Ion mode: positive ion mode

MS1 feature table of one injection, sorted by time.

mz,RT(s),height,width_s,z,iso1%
247.894,639,2.0e4,3,-,-
111.983,639,1.7e4,16,-,-
82.014,639,8.3e3,13,-,-
256.951,639,4.8e3,10,-,-
61.008,640,9.7e3,8,-,-
154.004,640,4.8e3,15,-,-
275.888,640,1.6e4,9,-,-
149.956,640,7.3e3,8,-,-
223.987,640,5.0e3,2,-,-
169.977,640,2.8e4,26,-,-
176.971,641,7.7e3,9,-,-
189.961,641,5.3e3,6,-,-
89.941,641,5.0e3,14,-,-
219.899,641,3.0e4,10,-,-
167.013,641,2.2e4,17,-,-
237.907,641,6.4e3,8,-,-
392.815,642,1.2e4,7,-,-
244.946,642,5.5e3,11,-,-
123.040,642,1.6e4,15,-,-
241.881,642,5.4e3,3,-,-
73.532,642,5.0e3,10,-,-
112.956,642,2.7e4,13,-,-
260.922,642,2.3e4,5,-,-
297.874,642,9.0e3,11,-,-
272.933,643,7.6e3,9,-,-
273.951,643,6.0e3,5,-,-
208.943,643,3.1e4,15,-,-
148.976,644,6.0e3,15,-,-
236.939,645,9.9e3,21,-,-
171.992,645,1.5e4,19,-,-
302.927,646,7.4e3,16,-,-
261.898,649,5.4e3,17,-,-
218.974,649,1.3e4,21,-,-
177.950,650,1.2e4,75,-,-
176.971,651,5.0e3,42,-,-
98.512,651,7.1e3,23,-,-
318.898,652,8.8e3,24,-,-
219.896,652,8.2e3,7,-,-
258.887,653,1.2e4,32,-,-
276.895,653,9.4e3,33,-,-
277.870,654,5.1e3,4,-,-
234.946,656,7.1e3,8,-,-
323.878,656,5.3e3,30,-,-
334.871,657,6.2e3,21,-,-
129.953,658,6.2e3,25,-,-
259.895,659,9.2e3,12,-,-
323.882,659,4.8e3,4,-,-
155.988,659,5.4e3,6,-,-
142.970,660,1.2e4,5,-,-
145.956,660,5.3e3,33,-,-
88.952,660,2.3e4,2,-,-
198.940,660,1.6e4,3,-,-
77.037,660,1.2e4,2,-,-
131.085,660,1.1e4,1,-,-
231.906,660,1.0e4,1,-,-
100.110,660,8.9e3,3,-,-
287.889,660,2.1e4,23,-,-
255.942,661,1.1e4,10,-,-
259.895,662,8.8e3,3,-,-
236.939,662,7.7e3,3,-,-
200.996,663,1.1e4,31,-,-
142.082,663,9.4e3,23,-,-
248.900,664,4.8e3,25,-,-
305.900,666,5.2e3,25,-,-
236.939,667,7.4e3,3,-,-
236.942,668,7.3e3,2,-,-
142.972,668,1.2e4,3,-,-
279.092,669,5.7e3,9,-,-
218.977,672,5.0e3,2,-,-
255.942,675,9.2e3,16,-,-
219.899,676,5.0e3,11,-,-
279.096,677,5.0e3,3,-,-
236.939,677,7.7e3,5,-,-
218.977,679,4.9e3,4,-,-
230.893,683,1.2e4,2,-,-
236.939,685,7.0e3,12,-,-
316.055,690,3.9e4,1,-,-
241.979,690,2.8e4,1,-,-
88.952,690,2.5e4,3,-,-
198.942,690,1.8e4,2,-,-
77.038,690,1.6e4,2,-,-
88.021,690,1.2e4,1,-,-
188.918,690,1.2e4,1,-,-
100.110,690,9.3e3,2,-,-
350.831,690,8.9e3,2,-,-
428.002,690,5.2e3,3,-,-
236.070,690,3.7e4,38,-,-
255.942,690,1.0e4,6,-,-
257.979,694,5.1e3,10,-,-
236.942,694,6.2e3,3,-,-
156.041,694,5.9e3,31,2,18
236.939,695,5.9e3,3,-,-
257.975,698,4.9e3,3,-,-
273.951,699,1.1e4,9,-,-
236.939,699,6.0e3,2,-,-
273.955,700,1.1e4,3,-,-
232.930,701,5.1e3,7,-,-
257.975,701,5.0e3,3,-,-
220.023,704,5.2e3,25,-,-
197.175,704,6.8e3,2,-,-
273.951,705,1.2e4,7,-,-
158.027,709,2.6e4,80,-,-
290.945,710,6.8e3,39,-,-
255.942,711,7.5e3,5,-,-
257.975,711,5.7e3,7,-,-
232.927,713,5.3e3,12,-,-
255.945,714,7.6e3,5,-,-
231.907,715,4.8e3,6,-,-
273.955,716,1.3e4,11,-,-
236.939,717,5.1e3,2,-,-
